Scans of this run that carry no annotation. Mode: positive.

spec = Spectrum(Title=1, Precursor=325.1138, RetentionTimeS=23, ions={112.896: 46, 114.892: 96, 116.890: 26, 166.951: 14, 188.830: 6, 191.037: 15, 192.994: 7, 207.020: 9, 239.157: 5, 242.985: 5, 246.794: 11, 248.776: 36, 249.034: 9, 250.780: 18, 264.751: 9, 265.109: 4, 267.029: 4, 267.081: 7, 289.024: 11, 289.098: 4, 310.104: 13, 325.110: 100})

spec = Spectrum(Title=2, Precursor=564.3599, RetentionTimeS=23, ions={112.895: 44, 114.893: 33, 136.940: 18, 264.753: 9, 268.830: 13, 270.831: 26, 284.807: 9, 286.800: 13, 292.875: 49, 294.874: 43, 308.852: 24, 310.845: 26, 316.920: 10, 334.696: 9, 338.683: 12, 340.682: 8, 368.806: 14, 464.776: 9, 466.783: 100, 488.544: 12, 547.327: 19, 564.355: 41})

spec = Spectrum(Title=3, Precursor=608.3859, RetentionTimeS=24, ions={112.896: 63, 114.892: 38, 136.939: 50, 234.915: 63, 236.921: 22, 262.758: 57, 264.751: 39, 284.807: 31, 294.872: 32, 308.845: 27, 310.855: 23, 312.841: 33, 314.835: 28, 332.893: 34, 334.893: 29, 336.694: 41, 338.686: 34, 362.731: 21, 510.595: 100, 510.801: 24, 591.356: 48, 608.387: 25})

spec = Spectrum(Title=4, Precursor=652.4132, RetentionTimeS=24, ions={112.895: 20, 136.938: 11, 210.869: 9, 218.941: 8, 234.917: 17, 260.760: 30, 284.806: 34, 292.873: 34, 308.847: 34, 316.919: 13, 332.894: 11, 358.740: 36, 382.781: 12, 406.828: 7, 456.717: 46, 456.883: 17, 472.852: 7, 480.765: 11, 554.694: 100, 554.857: 19, 578.731: 9, 652.414: 15})

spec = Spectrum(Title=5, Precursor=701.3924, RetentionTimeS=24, ions={112.895: 21, 136.939: 36, 210.871: 12, 234.917: 54, 292.878: 13, 308.849: 100, 309.854: 31, 310.846: 12, 332.892: 60, 333.899: 19, 360.193: 18, 406.821: 23, 407.826: 18, 430.864: 12, 504.806: 64, 505.804: 42, 580.727: 14, 602.782: 73, 603.787: 70, 603.812: 14, 604.783: 18, 641.772: 15})

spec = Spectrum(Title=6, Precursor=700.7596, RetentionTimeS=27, ions={112.895: 5, 136.940: 8, 210.871: 9, 234.918: 22, 251.027: 2, 308.850: 63, 316.918: 2, 332.893: 28, 404.976: 1, 406.827: 21, 406.938: 1, 430.876: 3, 504.802: 69, 504.901: 1, 512.877: 2, 528.841: 3, 528.860: 2, 602.782: 100, 602.889: 3, 640.829: 1, 640.868: 1, 700.756: 55})

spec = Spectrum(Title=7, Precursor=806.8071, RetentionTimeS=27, ions={136.940: 8, 218.941: 7, 234.917: 39, 316.921: 38, 331.842: 1, 332.895: 72, 414.896: 43, 430.871: 16, 512.875: 69, 528.847: 44, 530.848: 1, 610.852: 91, 626.824: 55, 708.827: 36, 708.980: 2, 746.833: 1, 806.805: 100})

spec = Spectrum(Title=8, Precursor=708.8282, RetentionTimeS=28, ions={136.940: 18, 176.874: 2, 218.942: 11, 234.917: 49, 316.920: 48, 317.078: 2, 332.895: 63, 414.898: 38, 425.130: 4, 430.875: 8, 430.996: 2, 512.785: 2, 512.875: 86, 512.998: 2, 513.094: 2, 528.853: 12, 528.879: 2, 610.778: 2, 610.852: 100, 610.947: 2, 626.826: 3, 708.829: 70})

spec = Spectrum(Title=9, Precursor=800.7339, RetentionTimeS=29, ions={176.873: 13, 234.915: 22, 308.853: 20, 310.849: 40, 332.895: 34, 334.889: 12, 406.829: 13, 408.820: 11, 425.136: 20, 430.868: 11, 504.801: 23, 506.803: 66, 544.734: 15, 602.787: 23, 604.780: 99, 604.895: 11, 642.711: 23, 702.734: 28, 702.763: 28, 702.862: 11, 740.685: 19, 800.737: 100})

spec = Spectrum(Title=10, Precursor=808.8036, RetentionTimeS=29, ions={234.919: 25, 316.928: 14, 318.915: 15, 332.891: 39, 334.899: 16, 356.852: 15, 416.896: 17, 454.829: 17, 514.849: 14, 514.879: 20, 528.847: 14, 530.849: 17, 552.823: 20, 612.836: 56, 612.870: 14, 626.822: 14, 628.825: 23, 710.845: 16, 710.923: 21, 748.764: 42, 748.917: 13, 808.809: 100})

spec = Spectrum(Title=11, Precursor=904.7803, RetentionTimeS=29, ions={234.922: 11, 316.914: 45, 332.892: 26, 430.865: 23, 512.880: 45, 528.829: 27, 528.871: 18, 552.834: 10, 610.760: 22, 610.857: 56, 626.829: 23, 626.856: 19, 648.698: 11, 708.836: 41, 710.797: 12, 746.671: 14, 806.710: 19, 806.810: 23, 807.032: 44, 844.706: 14, 844.738: 25, 904.777: 100})

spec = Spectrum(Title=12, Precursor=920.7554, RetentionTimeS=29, ions={234.922: 19, 332.895: 44, 430.859: 24, 479.092: 11, 506.781: 12, 528.850: 36, 528.877: 12, 626.813: 43, 626.852: 15, 724.702: 42, 724.811: 14, 724.930: 32, 738.673: 14, 800.709: 15, 822.529: 21, 822.557: 30, 822.801: 19, 822.938: 15, 823.038: 11, 860.750: 19, 860.764: 19, 920.750: 100})

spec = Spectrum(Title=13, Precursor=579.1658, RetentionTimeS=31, ions={481.189: 100, 579.165: 16})

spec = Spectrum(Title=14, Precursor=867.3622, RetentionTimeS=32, ions={425.136: 42, 481.189: 100, 867.365: 27})

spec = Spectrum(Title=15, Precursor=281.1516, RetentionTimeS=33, ions={107.096: 7, 109.102: 4, 119.051: 10, 122.037: 8, 138.971: 10, 147.118: 5, 149.024: 52, 150.027: 60, 151.028: 100, 159.115: 4, 177.126: 5, 182.959: 8, 197.105: 9, 205.078: 7, 206.084: 10, 207.093: 29, 208.101: 5, 208.109: 6, 225.103: 20, 249.138: 9, 263.161: 23, 263.192: 19})

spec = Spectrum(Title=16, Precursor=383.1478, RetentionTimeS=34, ions={81.073: 1, 135.117: 1, 136.938: 1, 137.035: 1, 153.030: 1, 157.100: 1, 159.119: 1, 180.051: 2, 235.062: 1, 253.083: 5, 279.074: 1, 285.097: 1, 285.120: 2, 285.204: 2, 300.944: 1, 301.143: 3, 301.220: 1, 323.057: 2, 323.075: 1, 327.170: 1, 365.201: 1, 383.147: 100})

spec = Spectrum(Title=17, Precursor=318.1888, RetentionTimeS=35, ions={55.021: 15, 81.073: 1, 109.101: 3, 113.059: 100, 123.082: 2, 151.108: 2, 171.100: 2, 173.133: 1, 183.169: 1, 183.179: 2, 226.215: 2, 229.149: 4, 241.108: 2, 241.174: 2, 265.160: 1, 265.215: 1, 269.164: 1, 275.174: 2, 283.195: 3, 283.262: 1, 301.165: 30, 301.192: 7})

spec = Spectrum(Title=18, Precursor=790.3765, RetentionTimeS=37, ions={105.070: 4, 121.065: 2, 267.123: 7, 281.104: 1, 369.168: 2, 387.180: 100, 404.206: 63, 425.137: 2, 519.444: 1, 605.556: 6, 790.381: 37})

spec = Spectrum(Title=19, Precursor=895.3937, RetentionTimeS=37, ions={453.167: 100, 481.187: 88, 895.394: 36})

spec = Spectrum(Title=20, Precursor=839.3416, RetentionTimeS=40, ions={425.138: 29, 453.168: 100, 839.343: 23})

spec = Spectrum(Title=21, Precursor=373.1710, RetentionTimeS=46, ions={59.062: 100, 88.111: 4, 102.126: 11, 120.062: 2, 135.114: 3, 263.235: 7, 272.198: 11, 275.086: 3, 291.159: 2, 329.198: 3, 338.283: 6, 341.194: 4, 355.216: 4, 355.231: 3, 356.100: 5, 356.206: 5, 356.254: 4, 356.283: 11, 357.216: 25, 358.207: 8, 358.236: 2})

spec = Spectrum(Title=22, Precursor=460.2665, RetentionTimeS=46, ions={74.099: 5, 88.117: 5, 119.086: 69, 135.080: 17, 177.105: 4, 181.127: 5, 195.127: 7, 281.140: 9, 281.149: 7, 363.309: 63, 380.336: 33, 402.253: 4, 407.313: 4, 415.212: 100, 416.178: 9, 425.350: 8, 431.199: 10, 442.220: 7, 443.192: 18, 443.222: 19, 443.259: 9, 443.349: 5})

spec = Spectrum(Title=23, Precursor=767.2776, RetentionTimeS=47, ions={353.084: 2, 353.210: 5, 353.232: 2, 381.192: 3, 425.134: 5, 437.197: 6, 453.166: 100, 454.181: 3, 455.163: 5, 459.199: 2, 489.207: 4, 644.915: 3, 695.466: 2, 704.966: 3, 705.030: 5, 707.261: 1, 707.393: 2, 731.002: 1, 732.508: 1, 750.449: 2, 750.498: 2, 767.275: 20})

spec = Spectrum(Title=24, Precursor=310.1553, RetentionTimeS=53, ions={67.056: 1, 83.058: 1, 84.048: 1, 101.059: 1, 131.079: 1, 136.097: 1, 149.019: 1, 149.029: 1, 167.099: 1, 170.095: 1, 181.049: 5, 187.149: 1, 237.107: 13, 265.182: 9, 275.206: 2, 279.101: 3, 279.114: 2, 292.110: 2, 292.221: 6, 293.174: 44, 293.213: 8, 310.158: 100})

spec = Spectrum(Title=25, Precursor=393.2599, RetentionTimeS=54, ions={59.061: 6, 115.087: 2, 132.083: 4, 144.081: 2, 149.025: 3, 150.023: 3, 174.126: 56, 225.117: 1, 265.136: 4, 280.157: 3, 293.172: 3, 295.159: 2, 302.197: 2, 321.196: 2, 337.157: 2, 337.185: 4, 345.190: 3, 375.237: 8, 375.283: 6, 376.258: 9, 376.275: 6, 393.255: 100})

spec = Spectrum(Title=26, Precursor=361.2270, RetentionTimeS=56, ions={77.040: 2, 105.032: 21, 106.036: 12, 132.080: 4, 158.097: 2, 159.102: 2, 163.075: 89, 164.078: 85, 174.092: 2, 174.126: 93, 188.104: 2, 240.985: 2, 289.135: 2, 290.147: 2, 301.142: 3, 305.164: 3, 316.193: 2, 331.179: 15, 344.158: 41, 345.192: 3, 346.205: 12, 361.227: 100})

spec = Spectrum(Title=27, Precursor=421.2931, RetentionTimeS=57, ions={59.063: 24, 107.086: 3, 132.082: 2, 159.110: 4, 174.125: 100, 175.132: 6, 284.118: 10, 294.160: 8, 300.987: 3, 307.230: 11, 314.006: 14, 326.041: 14, 345.244: 12, 347.249: 3, 360.999: 16, 361.012: 18, 361.141: 3, 361.164: 12, 361.208: 18, 363.239: 78, 403.249: 5, 403.271: 85})

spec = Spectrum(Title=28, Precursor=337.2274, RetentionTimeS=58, ions={59.062: 100, 121.104: 1, 134.091: 2, 137.067: 1, 201.043: 1, 203.100: 3, 221.116: 5, 237.099: 6, 243.151: 5, 251.110: 2, 251.142: 2, 256.208: 2, 265.171: 1, 267.150: 14, 267.175: 1, 279.094: 10, 281.164: 21, 302.216: 5, 302.237: 2, 304.207: 2, 319.214: 4, 319.275: 3})

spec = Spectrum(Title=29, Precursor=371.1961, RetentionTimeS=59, ions={59.062: 100, 71.086: 2, 101.064: 2, 121.097: 2, 123.079: 3, 129.052: 9, 147.057: 2, 165.090: 2, 191.141: 3, 251.021: 2, 268.266: 47, 268.967: 2, 272.202: 21, 315.139: 12, 335.294: 8, 336.261: 2, 336.304: 3, 353.315: 3, 354.196: 3, 354.272: 6, 354.307: 14, 354.375: 4})

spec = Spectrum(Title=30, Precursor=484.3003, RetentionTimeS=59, ions={104.054: 2, 130.083: 2, 133.080: 1, 137.138: 3, 174.124: 3, 175.129: 2, 188.092: 20, 214.073: 19, 230.244: 2, 254.196: 4, 271.238: 25, 306.284: 8, 364.220: 2, 365.141: 3, 377.355: 2, 395.367: 3, 410.246: 3, 424.139: 6, 449.333: 3, 467.354: 10, 482.775: 2, 484.302: 100})

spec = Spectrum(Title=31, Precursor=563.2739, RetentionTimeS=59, ions={59.062: 4, 59.066: 3, 121.071: 1, 285.166: 1, 307.225: 3, 308.227: 1, 322.192: 1, 365.141: 1, 466.380: 2, 466.403: 2, 483.403: 4, 483.427: 3, 503.131: 2, 503.284: 2, 503.325: 1, 504.236: 2, 505.114: 2, 505.316: 1, 514.381: 2, 563.278: 100})

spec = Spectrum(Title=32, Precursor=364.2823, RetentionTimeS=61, ions={88.112: 88, 91.051: 7, 151.099: 11, 159.119: 8, 174.129: 24, 175.129: 27, 225.083: 11, 251.042: 7, 304.115: 9, 316.179: 18, 323.072: 13, 323.204: 8, 329.189: 7, 329.209: 13, 346.214: 12, 346.232: 24, 347.217: 8, 347.236: 23, 347.278: 20, 349.176: 7, 349.212: 13, 364.278: 100})

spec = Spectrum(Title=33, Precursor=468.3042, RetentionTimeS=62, ions={86.095: 1, 125.001: 1, 132.083: 1, 145.085: 1, 158.095: 1, 174.128: 37, 184.073: 21, 283.183: 1, 285.242: 1, 295.180: 2, 339.119: 1, 348.156: 1, 408.166: 2, 410.252: 1, 415.314: 1, 433.337: 2, 450.290: 3, 450.407: 1, 451.359: 1, 468.302: 100})

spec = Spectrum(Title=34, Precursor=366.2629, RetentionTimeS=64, ions={88.075: 4, 88.112: 100, 265.146: 89, 271.215: 1, 272.201: 2, 273.205: 3, 283.163: 3, 306.168: 3, 325.166: 9, 325.201: 3, 366.259: 42})

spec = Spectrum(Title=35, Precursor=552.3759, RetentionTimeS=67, ions={184.072: 42, 274.271: 4, 476.313: 4, 492.347: 1, 494.324: 100, 552.373: 19})

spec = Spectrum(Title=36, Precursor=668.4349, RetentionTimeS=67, ions={184.072: 29, 476.317: 5, 492.752: 1, 494.323: 95, 666.314: 2, 668.436: 100})

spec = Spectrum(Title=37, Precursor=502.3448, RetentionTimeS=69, ions={72.081: 5, 105.070: 4, 129.074: 7, 131.083: 5, 133.091: 7, 175.122: 6, 313.273: 42, 331.217: 5, 359.251: 5, 360.260: 5, 361.233: 5, 361.268: 100, 403.293: 10, 430.742: 4, 430.779: 6, 443.279: 8, 467.369: 8, 484.272: 31, 485.249: 8, 485.277: 15, 485.340: 6, 493.834: 12})

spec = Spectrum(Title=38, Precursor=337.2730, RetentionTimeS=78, ions={55.055: 1, 59.062: 100, 67.057: 2, 69.070: 1, 81.074: 2, 83.100: 1, 93.074: 1, 95.086: 2, 109.104: 1, 121.107: 1, 123.117: 1, 147.112: 2, 149.136: 2, 174.130: 2, 201.051: 3, 235.173: 1, 244.168: 2, 279.086: 3, 279.102: 3, 319.269: 1, 319.281: 1, 337.273: 78})

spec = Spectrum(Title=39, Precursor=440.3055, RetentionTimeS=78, ions={132.080: 3, 174.127: 100, 347.248: 65, 425.276: 1, 440.305: 39})

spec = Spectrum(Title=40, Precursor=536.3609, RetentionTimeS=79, ions={59.062: 1, 132.082: 2, 144.082: 1, 174.127: 70, 184.071: 1, 230.158: 1, 258.249: 1, 279.123: 1, 279.159: 1, 281.052: 3, 307.267: 1, 337.274: 6, 345.234: 1, 347.247: 19, 363.242: 6, 436.776: 1, 476.266: 2, 478.299: 6, 478.330: 2, 518.352: 2, 519.338: 1, 536.357: 100})

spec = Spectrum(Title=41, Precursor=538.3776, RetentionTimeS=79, ions={134.096: 2, 174.129: 6, 175.130: 2, 214.164: 3, 272.201: 18, 306.242: 1, 307.217: 72, 311.256: 1, 347.252: 1, 365.230: 1, 387.276: 11, 405.287: 2, 445.322: 17, 480.337: 17, 520.402: 1, 538.377: 100})

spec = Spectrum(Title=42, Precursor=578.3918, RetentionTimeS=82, ions={174.129: 1, 184.073: 26, 455.182: 1, 485.356: 1, 502.327: 4, 520.341: 100, 560.355: 1, 578.386: 23})

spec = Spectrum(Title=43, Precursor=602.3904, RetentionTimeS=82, ions={104.109: 1, 184.073: 20, 200.238: 1, 479.185: 2, 486.292: 1, 526.309: 1, 526.336: 3, 540.235: 2, 542.234: 2, 542.260: 1, 542.310: 4, 542.618: 2, 544.249: 1, 544.337: 100, 545.402: 1, 600.504: 1, 602.386: 28})

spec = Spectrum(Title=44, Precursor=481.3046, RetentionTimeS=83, ions={59.062: 1, 95.089: 1, 199.129: 1, 203.034: 1, 214.149: 1, 224.059: 1, 282.039: 1, 323.216: 2, 337.250: 1, 337.273: 3, 338.276: 22, 338.314: 1, 339.282: 15, 340.281: 46, 355.169: 1, 399.177: 1, 421.293: 1, 463.271: 1, 463.309: 5, 463.379: 1, 466.288: 1, 481.305: 100})

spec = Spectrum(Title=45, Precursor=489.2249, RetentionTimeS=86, ions={59.062: 5, 105.068: 15, 119.050: 8, 283.110: 6, 341.175: 8, 391.330: 7, 392.347: 47, 404.330: 7, 409.347: 9, 409.372: 17, 429.278: 6, 431.312: 9, 446.233: 8, 454.332: 4, 454.354: 6, 455.250: 4, 471.278: 6, 471.317: 4, 472.262: 8, 472.290: 6, 472.319: 4, 489.227: 100})

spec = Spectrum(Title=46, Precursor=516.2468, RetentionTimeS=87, ions={104.107: 1, 136.937: 1, 146.980: 1, 179.982: 2, 192.957: 2, 307.217: 1, 311.261: 2, 319.197: 1, 327.291: 1, 423.222: 1, 423.238: 1, 423.256: 1, 429.295: 1, 455.187: 26, 457.232: 11, 473.203: 8, 475.170: 1, 481.328: 1, 481.390: 1, 499.294: 1, 514.585: 1, 516.245: 100})

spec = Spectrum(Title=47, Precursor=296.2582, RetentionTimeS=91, ions={121.028: 4, 149.022: 100, 149.097: 1, 205.085: 17, 279.159: 21, 296.259: 8})

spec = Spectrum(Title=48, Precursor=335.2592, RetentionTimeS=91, ions={106.062: 12, 107.049: 9, 134.097: 9, 135.084: 30, 149.022: 33, 162.091: 100, 199.151: 6, 214.160: 41, 247.167: 9, 256.966: 10, 275.194: 13, 275.225: 17, 277.211: 7, 290.138: 14, 294.175: 36, 300.196: 7, 305.159: 54, 317.164: 18, 317.181: 70, 317.252: 23, 318.221: 11, 320.185: 57})

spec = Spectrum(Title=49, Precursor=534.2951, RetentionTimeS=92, ions={86.098: 1, 162.955: 3, 174.127: 10, 188.106: 1, 263.239: 1, 313.274: 1, 337.274: 1, 347.248: 4, 355.284: 1, 361.227: 3, 387.278: 1, 475.223: 22, 478.287: 1, 532.607: 1, 534.297: 100})

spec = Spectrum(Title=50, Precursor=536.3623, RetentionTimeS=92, ions={132.078: 1, 174.127: 86, 175.130: 1, 347.249: 14, 363.242: 2, 476.251: 2, 477.221: 4, 478.323: 1, 518.352: 1, 536.361: 100})

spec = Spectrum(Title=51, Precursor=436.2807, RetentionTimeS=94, ions={59.059: 5, 59.068: 2, 163.110: 7, 174.120: 8, 174.128: 3, 175.128: 12, 213.095: 7, 269.155: 37, 307.124: 4, 325.217: 20, 375.190: 10, 376.187: 100, 376.241: 3, 378.259: 17, 383.324: 3, 395.260: 5, 401.297: 2, 401.315: 3, 419.261: 14, 419.307: 16, 419.327: 2, 419.352: 3})

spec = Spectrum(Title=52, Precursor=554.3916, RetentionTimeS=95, ions={184.072: 37, 299.196: 4, 300.198: 3, 478.324: 4, 496.339: 100, 554.393: 20})

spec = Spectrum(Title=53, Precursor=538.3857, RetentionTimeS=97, ions={134.094: 2, 174.129: 5, 214.157: 3, 307.216: 100, 339.292: 3, 347.252: 1, 365.227: 1, 372.261: 1, 387.278: 55, 400.289: 1, 403.267: 1, 478.228: 1, 480.336: 80, 520.364: 2})

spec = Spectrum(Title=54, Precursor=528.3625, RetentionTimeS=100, ions={86.097: 1, 131.008: 1, 289.271: 2, 339.288: 16, 345.294: 6, 431.191: 1, 469.289: 28, 492.239: 1, 526.689: 1, 528.362: 100})

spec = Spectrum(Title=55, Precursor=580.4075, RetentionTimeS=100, ions={184.073: 40, 504.342: 6, 522.354: 100, 580.408: 18})

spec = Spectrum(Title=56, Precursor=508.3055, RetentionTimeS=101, ions={104.107: 7, 152.006: 13, 170.057: 33, 174.126: 42, 184.071: 19, 227.166: 8, 323.095: 6, 335.204: 8, 339.292: 100, 379.163: 18, 428.332: 7, 432.180: 22, 433.183: 17, 435.223: 10, 435.238: 15, 448.230: 15, 455.355: 6, 477.783: 6, 478.305: 18, 491.270: 17, 491.289: 51, 491.309: 35})

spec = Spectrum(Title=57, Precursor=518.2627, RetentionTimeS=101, ions={86.097: 2, 104.107: 10, 146.981: 8, 179.982: 1, 313.274: 14, 415.223: 2, 457.204: 3, 459.249: 100, 475.222: 3, 516.677: 1})

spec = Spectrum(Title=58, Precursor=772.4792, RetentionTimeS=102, ions={457.201: 62, 475.215: 4, 518.257: 100, 522.343: 3, 544.330: 2, 545.340: 2, 772.477: 97})

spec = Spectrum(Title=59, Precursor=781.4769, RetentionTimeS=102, ions={184.073: 27, 185.077: 5, 371.233: 3, 458.193: 3, 485.266: 9, 502.293: 4, 504.351: 13, 518.280: 3, 518.307: 5, 518.335: 7, 522.356: 100, 523.336: 4, 523.363: 40, 527.351: 3, 544.313: 4, 544.335: 5, 544.350: 9, 545.355: 3, 560.311: 3, 598.487: 5, 722.486: 19, 763.538: 10})

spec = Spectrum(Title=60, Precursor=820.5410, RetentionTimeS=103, ions={146.980: 1, 339.293: 1, 463.221: 2, 485.263: 11, 521.458: 1, 522.347: 1, 544.336: 52, 547.477: 2, 549.487: 3, 566.320: 1, 759.435: 1, 820.542: 100})

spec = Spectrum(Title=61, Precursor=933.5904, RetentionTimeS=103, ions={313.274: 6, 339.289: 32, 393.238: 1, 436.281: 5, 454.293: 29, 462.292: 1, 462.309: 1, 478.783: 1, 480.310: 39, 930.634: 1, 933.600: 100})

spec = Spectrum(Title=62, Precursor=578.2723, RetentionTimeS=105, ions={174.127: 5, 184.073: 2, 192.956: 2, 299.195: 3, 300.197: 2, 300.286: 3, 301.139: 2, 302.142: 1, 307.211: 1, 309.283: 1, 321.209: 4, 347.243: 2, 387.277: 3, 388.282: 1, 405.256: 4, 457.201: 96, 475.217: 3, 517.165: 1, 518.255: 100, 520.341: 6, 560.387: 2, 578.280: 25})

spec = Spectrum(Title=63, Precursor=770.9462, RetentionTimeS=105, ions={164.006: 1, 184.073: 21, 339.290: 3, 426.356: 1, 459.250: 7, 485.263: 6, 485.297: 2, 496.336: 1, 502.291: 26, 503.294: 2, 505.342: 1, 518.263: 4, 518.320: 3, 518.341: 2, 522.355: 78, 523.358: 6, 544.336: 34, 545.357: 3, 602.197: 12, 603.197: 2, 663.259: 2, 770.947: 100})

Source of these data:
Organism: Aedes albopictus
This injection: time: 11 days post-oviposition; method: QTOF positive mode; treatment: long day photoperiod (16h light:8h dark), non-diapause; material: eggs
Dataset: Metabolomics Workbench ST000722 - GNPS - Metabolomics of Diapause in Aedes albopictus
